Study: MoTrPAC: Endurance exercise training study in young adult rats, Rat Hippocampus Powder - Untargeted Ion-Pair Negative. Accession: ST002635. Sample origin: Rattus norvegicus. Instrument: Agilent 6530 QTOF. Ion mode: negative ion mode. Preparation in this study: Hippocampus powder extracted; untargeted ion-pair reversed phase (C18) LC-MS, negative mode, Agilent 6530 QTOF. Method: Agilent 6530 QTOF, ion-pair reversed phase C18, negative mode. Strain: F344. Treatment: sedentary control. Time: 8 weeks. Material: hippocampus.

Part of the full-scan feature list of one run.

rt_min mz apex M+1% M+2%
7.27 119.947 2.7e3 - -
7.27 726.042 2.1e3 43 -
7.27 146.046 1.3e3 - -
7.28 508.109 2.9e3 - -
7.28 1064.068 1.5e3 58 -
7.30 944.112 6.2e3 36 14
7.30 1029.111 2.0e3 - -
7.30 1023.102 2.0e3 - -
7.30 1105.104 1.9e3 - -
7.30 1127.092 1.6e3 - -
7.30 974.122 1.2e3 - -
7.30 966.098 1.2e3 57 -
7.32 426.034 1.7e3 - -
7.32 629.129 1.5e3 - -
7.33 667.078 2.9e3 - -
7.33 404.047 2.3e3 - -
7.33 344.025 2.1e3 - -
7.33 905.124 1.8e3 - -
7.33 502.015 1.6e3 - -
7.33 549.063 1.3e3 - -
7.33 724.016 1.2e3 - -
7.35 864.085 3.2e3 - -
7.35 886.067 2.3e3 - -
7.35 927.107 2.2e3 - -
7.35 407.021 1.9e3 - -
7.35 420.018 1.8e3 - -
7.35 949.089 1.8e3 - -
7.35 508.032 1.7e3 - -
7.35 272.976 1.5e3 - -
7.35 431.035 1.2e3 - -
7.35 571.042 1.2e3 - -
7.37 358.946 2.2e3 - -
7.37 200.955 1.9e3 - -
7.37 801.062 1.9e3 - -
7.37 823.044 1.9e3 - -
7.37 276.941 1.7e3 - -
7.37 660.990 1.7e3 - -
7.37 626.028 1.6e3 - -
7.37 1146.093 1.6e3 - -
7.37 708.037 1.3e3 - -
7.38 566.106 2.6e3 - -
7.38 445.010 2.1e3 - -
7.38 520.994 2.0e3 - -
7.38 639.006 1.6e3 - -
7.38 522.962 1.5e3 - -
7.38 427.026 1.2e3 - -
7.40 59.015 2.6e3 - -
7.40 282.957 2.4e3 - -
7.40 527.012 2.0e3 - -
7.40 173.010 1.9e3 - -
7.40 341.025 1.2e3 - -
7.42 602.998 2.2e3 - -
7.42 498.982 2.1e3 - -
7.42 480.985 1.9e3 - -
7.42 346.297 1.5e3 - -
7.42 438.992 1.4e3 - -
7.42 598.953 1.4e3 - -
7.42 669.007 1.3e3 - -
7.42 556.968 1.2e3 - -
7.43 700.117 4.3e3 - -
7.43 423.000 3.7e3 - -
7.43 505.001 3.1e3 - -
7.43 381.009 2.9e3 - -
7.43 217.004 2.2e3 - -
7.43 387.026 1.8e3 - -
7.43 99.926 1.6e3 - -
7.43 234.977 1.6e3 - -
7.43 722.100 1.6e3 - -
7.43 516.957 1.4e3 - -
7.45 422.996 3.3e3 - -
7.45 132.924 1.8e3 - -
7.45 630.987 1.2e3 - -
7.47 511.020 2.1e3 - -
7.47 466.987 1.9e3 - -
7.47 654.989 1.4e3 - -
7.47 425.001 1.4e3 - -
7.48 187.981 3.2e3 - -
7.48 439.985 1.8e3 - -
7.48 637.003 1.4e3 - -
7.48 548.991 1.2e3 - -
7.50 103.004 3.6e3 - -
7.50 606.998 2.8e3 - -
7.50 601.107 1.7e3 - -
7.50 534.978 1.4e3 - -
7.50 507.005 1.3e3 - -
7.52 1024.008 3.8e3 29 -
7.52 355.005 3.5e3 - -
7.52 733.006 2.5e3 - -
7.52 552.062 1.3e3 - -
7.52 408.993 1.3e3 - -
7.53 580.129 4.0e3 24 -
7.53 711.031 2.7e3 - -
7.53 281.082 2.3e3 - -
7.53 600.977 2.3e3 - -
7.53 502.993 1.8e3 - -
7.53 476.103 1.8e3 - -
7.53 465.001 1.7e3 - -
7.53 985.011 1.7e3 42 -
7.53 852.972 1.4e3 - -
7.53 914.105 1.4e3 - -
